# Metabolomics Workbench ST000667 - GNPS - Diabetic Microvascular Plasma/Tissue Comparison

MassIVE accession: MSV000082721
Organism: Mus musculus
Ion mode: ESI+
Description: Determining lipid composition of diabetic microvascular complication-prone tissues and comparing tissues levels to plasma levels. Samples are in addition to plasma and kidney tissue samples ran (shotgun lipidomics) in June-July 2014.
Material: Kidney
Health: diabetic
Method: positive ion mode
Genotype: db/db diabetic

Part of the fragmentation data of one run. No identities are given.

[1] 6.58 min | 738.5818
**+++ (above 30% of base peak)** 738.5786
**++ (5-30%)** 184.0730 185.0757 186.0775
**+ (below 5%)** 187.0809 597.5264 499.3541 188.0836 124.9986

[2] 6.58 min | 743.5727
**+++ (above 30% of base peak)** 602.5204
**++ (5-30%)** 734.5671 184.0735 735.5682 601.5164

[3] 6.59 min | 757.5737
**+++ (above 30% of base peak)** 698.4801 184.0736 574.4872 735.5737
**++ (5-30%)** 736.5702 552.5011 734.5623 697.4774 146.9819 737.5714 573.4825 185.0767 616.5333 602.5265 551.5075 441.2339 601.5116
**+ (below 5%)** 735.6102 755.1031 697.4500

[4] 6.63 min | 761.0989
**+++ (above 30% of base peak)** 184.0736
**++ (5-30%)** 125.0006 758.1424
**+ (below 5%)** 86.0983 184.9623

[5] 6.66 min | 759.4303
**+++ (above 30% of base peak)** 184.0733
**++ (5-30%)** 757.5608 756.5419 185.0763 734.5571 735.5881 186.0797
**+ (below 5%)** 125.0011 600.4948 599.5051

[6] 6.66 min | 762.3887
**+++ (above 30% of base peak)** 184.0740
**++ (5-30%)** 185.0767 125.0003
**+ (below 5%)** 186.0777

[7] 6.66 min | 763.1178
**+++ (above 30% of base peak)** 184.0737 185.0768
**++ (5-30%)** 186.0780
**+ (below 5%)** 125.0002

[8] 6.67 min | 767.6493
**+++ (above 30% of base peak)** 626.5200
**++ (5-30%)** 625.5177 341.3054 342.3088

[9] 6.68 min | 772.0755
**+++ (above 30% of base peak)** 760.5786 184.0734 761.5870
**++ (5-30%)** 723.4915 625.5238 766.5349 772.0713 626.5159 630.5456 185.0766 599.5005 724.4946 600.5018
**+ (below 5%)** 577.5188 628.5284 764.5964 146.9818 763.5801

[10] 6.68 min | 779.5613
**+++ (above 30% of base peak)** 638.5180
**++ (5-30%)** 624.5072 478.3296 637.5165 504.3404 184.0727 720.5211
**+ (below 5%)** 760.6040 577.5178 580.5399 638.4327

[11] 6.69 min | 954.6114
**+++ (above 30% of base peak)** 760.5830
**++ (5-30%)** 954.6089 184.0725

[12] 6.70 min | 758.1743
**+++ (above 30% of base peak)** 184.0729
**++ (5-30%)** 616.5261
**+ (below 5%)** 739.6054 124.9993

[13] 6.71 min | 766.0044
**+++ (above 30% of base peak)** 625.5167
**++ (5-30%)** 341.3047 184.0733 624.5072
**+ (below 5%)** 580.5381 186.0782

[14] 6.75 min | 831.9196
**+++ (above 30% of base peak)** 810.6008 811.6077 184.0736 786.5987
**++ (5-30%)** 773.6254 185.0730
**+ (below 5%)** 478.3293 125.0017

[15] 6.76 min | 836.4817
**+++ (above 30% of base peak)** 184.0741
**++ (5-30%)** 185.0766 186.0774
**+ (below 5%)** 833.9294 651.5325 125.0001

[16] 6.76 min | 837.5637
**+++ (above 30% of base peak)** 184.0745
**++ (5-30%)** 185.0770 186.0785
**+ (below 5%)** 834.9200 652.5353

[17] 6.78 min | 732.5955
**+++ (above 30% of base peak)** 732.5856
**++ (5-30%)** 184.0738 591.5212 577.5189
**+ (below 5%)** 590.5106 589.5043 292.2963

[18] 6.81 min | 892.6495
**+++ (above 30% of base peak)** 834.5988
**++ (5-30%)** 892.6404 184.0730
**+ (below 5%)** 707.5934 835.6011

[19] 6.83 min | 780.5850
**+++ (above 30% of base peak)** 780.5817
**++ (5-30%)** 639.5327 184.0733
**+ (below 5%)** 526.3285 625.5198 353.2981 355.3177

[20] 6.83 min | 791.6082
**+++ (above 30% of base peak)** 791.6078 606.5521
**++ (5-30%)** 650.5265 605.5524 184.0739 186.0810
**+ (below 5%)** 185.0775 770.5719 748.5573 651.5250

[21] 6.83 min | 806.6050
**+++ (above 30% of base peak)** 806.5964
**++ (5-30%)** 184.0733 786.5963 748.5831
**+ (below 5%)** 651.5297 803.9830

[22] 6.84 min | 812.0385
**+++ (above 30% of base peak)** 184.0736 185.0764
**++ (5-30%)** 808.9984 125.0006
**+ (below 5%)** 86.0984

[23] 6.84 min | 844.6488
**+++ (above 30% of base peak)** 786.5983
**++ (5-30%)** 844.6458 184.0733

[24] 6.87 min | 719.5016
**+++ (above 30% of base peak)** 578.5209
**++ (5-30%)** 577.5164 184.0731

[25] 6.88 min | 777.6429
**+++ (above 30% of base peak)** 777.6420 184.0734
**++ (5-30%)** 388.2920 387.2896 636.5395
**+ (below 5%)** 390.2787 391.2785 185.0779

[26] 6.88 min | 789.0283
**+++ (above 30% of base peak)** 184.0736 185.0765
**++ (5-30%)** 186.0778
**+ (below 5%)** 786.0783 125.0000

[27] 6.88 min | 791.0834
**+++ (above 30% of base peak)** 605.5479 184.0732 186.0786 185.0761
**++ (5-30%)** 651.5350 649.5095 187.0833 788.6204 788.5977 788.5709
**+ (below 5%)** 526.3702 124.9979 86.0997 341.3021 606.5475

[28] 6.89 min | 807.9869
**+++ (above 30% of base peak)** 786.5989 787.6006 184.0730
**++ (5-30%)** 749.5828 652.5363 185.0760

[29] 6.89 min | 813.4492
**+++ (above 30% of base peak)** 184.0739
**++ (5-30%)** 185.0752
**+ (below 5%)** 186.0762 125.0001

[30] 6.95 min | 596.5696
**+++ (above 30% of base peak)** 596.5695 59.0630
**++ (5-30%)** 502.4599 575.5527
**+ (below 5%)** 538.5046

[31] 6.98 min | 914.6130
**+++ (above 30% of base peak)** 720.5897
**++ (5-30%)** 914.6166 184.0744

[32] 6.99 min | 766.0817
**+++ (above 30% of base peak)** 603.5286 627.5426 624.5410 627.5172 604.5312 184.0726 624.5251 387.2883 625.5200 629.5490 629.5261 388.2958 745.5297 378.2694
**++ (5-30%)** 745.5715 628.5056 628.5339 745.5551 185.0848 746.5454
**+ (below 5%)** 166.0640

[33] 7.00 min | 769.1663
**+++ (above 30% of base peak)** 627.5314
**++ (5-30%)** 628.5391 341.3050

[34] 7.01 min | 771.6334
**+++ (above 30% of base peak)** 630.5422
**++ (5-30%)** 628.5363 629.5394 342.3075 343.3110
**+ (below 5%)** 341.3044

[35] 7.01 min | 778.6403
**+++ (above 30% of base peak)** 720.5885 769.5517 628.5363 770.5535 629.5405 768.5480 627.5322 778.6288 637.5529
**++ (5-30%)** 184.0742 630.5497 771.5469 771.5781 341.3037 342.3087

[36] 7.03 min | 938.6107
**+++ (above 30% of base peak)** 744.5818
**++ (5-30%)** 938.6041 603.5302 184.0723 768.5507
**+ (below 5%)** 627.5128 195.0351

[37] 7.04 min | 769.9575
**+++ (above 30% of base peak)** 628.5341
**++ (5-30%)** 627.5325 341.3049 342.3087 630.1776

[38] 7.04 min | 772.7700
**+++ (above 30% of base peak)** 631.5460 629.5387
**++ (5-30%)** 630.5425 628.5344 184.0734 342.3087
**+ (below 5%)** 343.3094 341.3064 344.3148

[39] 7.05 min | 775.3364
**+++ (above 30% of base peak)** 184.0739
**++ (5-30%)** 631.5518 631.5110
**+ (below 5%)** 627.5362 603.5313 124.9969 185.0791 343.3077

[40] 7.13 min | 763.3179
**+++ (above 30% of base peak)** 184.0733
**+ (below 5%)** 124.9999 185.0759

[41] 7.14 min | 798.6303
**+++ (above 30% of base peak)** 755.4942 184.0717 657.5201
**++ (5-30%)** 487.2122 629.5552 185.0765 675.5327 635.5308 629.5339
**+ (below 5%)** 164.0088 307.2974 657.5742 186.0791 784.5759 795.9589 653.5427

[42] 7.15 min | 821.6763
**+++ (above 30% of base peak)** 763.6011
**++ (5-30%)** 184.0734 762.5972
**+ (below 5%)** 185.0765

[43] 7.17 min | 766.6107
**+++ (above 30% of base peak)** 766.6082
**++ (5-30%)** 625.5177 184.0724 185.0756
**+ (below 5%)** 186.0774 625.5592 651.5233 339.2896 187.0765 330.2699 341.3012 581.5397

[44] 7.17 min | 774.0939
**+++ (above 30% of base peak)** 184.0735 632.5557
**++ (5-30%)** 762.6100 755.6263 630.5500 631.5551 185.0775 763.6039 612.5942 575.5567 282.2773 594.5789
**+ (below 5%)** 86.0971 631.5281 725.5080 593.5696 264.2635 612.6093

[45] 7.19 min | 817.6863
**+++ (above 30% of base peak)** 817.6750 184.0737
**++ (5-30%)** 759.6346
**+ (below 5%)** 465.3468 759.5580 655.5967 758.5217

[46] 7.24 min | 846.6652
**+++ (above 30% of base peak)** 788.6123
**++ (5-30%)** 846.6647 184.0734

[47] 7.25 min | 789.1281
**+++ (above 30% of base peak)** 184.0737
**++ (5-30%)** 125.0002
**+ (below 5%)** 786.0787

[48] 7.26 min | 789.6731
**+++ (above 30% of base peak)** 184.0737 185.0765
**++ (5-30%)** 787.0784 125.0004

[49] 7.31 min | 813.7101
**+++ (above 30% of base peak)** 184.0737 185.0766
**++ (5-30%)** 186.0781 795.6649
**+ (below 5%)** 811.0622

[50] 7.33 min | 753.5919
**+++ (above 30% of base peak)** 362.2773 361.2733 612.5414 392.2921 393.2954
**++ (5-30%)** 485.2848 735.5483 484.2815 203.1785 611.5378 294.3163
**+ (below 5%)** 307.3000 308.3033 295.3173 269.2266 751.1370

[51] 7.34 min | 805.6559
**+++ (above 30% of base peak)** 805.6486
**++ (5-30%)** 184.0736 643.6003 625.5942
**+ (below 5%)** 642.6102 606.5482 747.5914 607.5856 624.5994 589.5767 606.5776 418.2993 416.3258 664.5591 387.2871 390.2808 787.6605 389.3139 388.2811 775.5711 762.5148 620.5654 777.5631 731.4941 664.5822 358.1691 622.6115
